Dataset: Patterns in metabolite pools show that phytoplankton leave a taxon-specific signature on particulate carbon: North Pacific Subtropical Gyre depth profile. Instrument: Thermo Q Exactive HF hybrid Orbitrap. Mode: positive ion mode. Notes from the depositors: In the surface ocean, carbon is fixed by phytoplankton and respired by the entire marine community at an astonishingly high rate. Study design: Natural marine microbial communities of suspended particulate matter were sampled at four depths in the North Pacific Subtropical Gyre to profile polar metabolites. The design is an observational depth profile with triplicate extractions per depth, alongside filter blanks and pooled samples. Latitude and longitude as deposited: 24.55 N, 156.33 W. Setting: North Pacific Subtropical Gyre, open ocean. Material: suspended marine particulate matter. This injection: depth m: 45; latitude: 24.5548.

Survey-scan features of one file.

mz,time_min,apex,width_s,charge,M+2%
288.142,1.39,3.4e5,3,-,-
193.013,1.39,9.7e4,4,-,-
315.046,1.39,9.3e4,4,-,-
208.133,1.39,8.1e4,4,-,-
320.025,1.39,5.1e4,3,-,-
263.050,1.39,5.0e4,6,-,-
208.057,1.39,4.5e4,4,-,-
289.126,1.39,1.5e5,3,-,-
144.085,1.39,7.5e4,2,-,-
145.050,1.39,6.8e4,3,-,-
104.090,1.39,4.2e4,3,-,-
218.975,1.40,6.1e4,36,-,-
129.055,1.40,5.4e4,3,-,-
152.017,1.40,5.1e4,9,-,-
158.003,1.41,4.3e4,4,-,-
336.860,1.41,4.2e4,4,-,-
316.777,1.41,4.2e4,3,-,-
149.056,1.41,4.2e4,2,-,-
185.032,1.41,4.2e4,3,-,-
180.575,1.42,1.9e5,2,-,-
111.541,1.42,4.8e4,2,-,-
224.012,1.42,4.7e4,4,-,-
277.850,1.42,4.6e4,2,-,-
213.160,1.42,4.6e4,9,-,-
239.176,1.43,2.5e5,2,-,-
208.575,1.43,5.0e4,3,-,-
299.258,1.43,4.4e4,3,-,-
109.065,1.43,3.9e4,6,-,-
99.045,1.43,4.9e5,1,-,-
123.055,1.43,4.8e5,4,-,-
115.039,1.43,3.8e5,2,-,-
113.024,1.43,3.3e5,1,-,-
97.029,1.43,8.0e4,6,-,-
112.040,1.43,7.7e4,5,-,-
171.102,1.43,6.9e4,6,-,-
142.086,1.43,6.9e4,8,-,-
273.856,1.43,6.0e4,8,-,-
171.063,1.43,4.7e4,4,-,-
197.154,1.44,4.3e4,13,-,-
260.001,1.44,4.2e4,4,-,-
180.575,1.45,2.1e5,5,-,-
144.138,1.45,6.4e4,6,-,-
150.051,1.45,4.5e4,9,-,-
113.097,1.45,4.5e4,7,-,-
127.050,1.46,1.7e5,3,-,-
157.939,1.46,4.5e4,5,-,-
319.136,1.46,6.0e4,4,-,-
129.979,1.46,4.2e4,4,-,-
246.037,1.47,2.0e5,2,-,-
230.060,1.47,4.2e4,2,-,-
110.522,1.47,1.4e5,3,-,-
238.068,1.47,4.8e4,7,-,-
233.872,1.47,3.8e4,6,-,-
138.055,1.48,5.0e4,12,-,-
171.063,1.48,4.1e4,7,-,-
252.046,1.49,4.3e4,2,-,-
154.061,1.49,4.2e4,4,-,-
150.027,1.49,4.1e4,6,-,-
125.108,1.49,4.1e4,3,-,-
316.978,1.49,4.0e4,3,-,-
136.062,1.49,5.8e5,3,-,-
216.096,1.49,1.7e5,11,-,-
105.004,1.49,7.4e4,2,-,-
213.185,1.49,4.4e4,10,-,-
253.119,1.50,2.2e5,4,-,-
229.155,1.50,6.8e4,8,-,-
248.132,1.50,5.8e4,4,-,-
139.123,1.50,4.4e4,2,-,-
210.019,1.50,5.0e4,3,-,-
208.575,1.51,3.9e4,4,-,-
91.028,1.51,4.5e4,4,-,-
180.136,1.52,6.9e4,4,-,-
104.090,1.52,4.2e4,10,-,-
201.110,1.52,4.6e5,3,-,-
181.127,1.52,6.5e4,2,-,-
120.081,1.52,4.0e4,4,-,-
343.714,1.53,6.6e4,2,-,-
241.216,1.53,4.2e4,2,-,-
182.093,1.53,4.0e4,6,-,-
127.050,1.53,1.8e5,3,-,-
223.108,1.53,1.6e5,5,-,-
224.186,1.53,5.9e4,2,-,-
283.087,1.53,5.6e4,2,-,-
393.291,1.53,4.8e4,10,-,-
231.116,1.54,6.7e5,1,-,-
179.128,1.54,2.5e5,1,-,-
196.126,1.54,1.9e5,1,-,-
197.041,1.54,1.8e5,1,-,-
115.076,1.54,1.7e5,32,-,-
180.159,1.54,1.3e5,1,-,-
157.086,1.54,1.0e5,41,-,-
167.107,1.54,9.2e4,45,-,-
183.989,1.54,8.3e4,28,-,-
135.102,1.54,7.9e4,10,-,-
162.008,1.54,6.4e4,2,-,-
105.004,1.54,6.3e4,2,-,-
222.697,1.54,5.5e4,22,-,-
129.128,1.54,4.4e4,6,-,-
130.069,1.55,5.1e4,14,-,-
177.087,1.55,4.3e4,4,-,-
